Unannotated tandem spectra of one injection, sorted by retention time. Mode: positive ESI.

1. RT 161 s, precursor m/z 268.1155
61.9347	4
74.9736	4
86.0965	11
120.0811	7
121.0842	6
129.1024	5
130.0656	6
136.0621	11
144.0809	8
145.0843	7
152.0319	11
170.0425	5
170.9256	4
205.1529	4
208.0242	4
225.8409	4
227.9483	4
246.1366	4
250.1054	4
268.1156	100

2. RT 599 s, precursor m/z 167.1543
84.9598	100
102.9703	20
120.0810	28
120.9811	5
121.0843	11
125.9863	4
128.0195	3
143.9970	5
146.0302	3
167.1544	21

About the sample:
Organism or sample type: Clostridium sordelli
Mass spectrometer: Q Exactive
Preparation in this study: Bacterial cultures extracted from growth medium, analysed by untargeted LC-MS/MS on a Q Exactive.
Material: bacterial culture
Time: 72 h
Treatment: no bile acids (control)
Strain: G001950115 | Paraclostridium sordellii A032
Study: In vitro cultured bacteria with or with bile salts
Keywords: Bile acids, Mono-culture
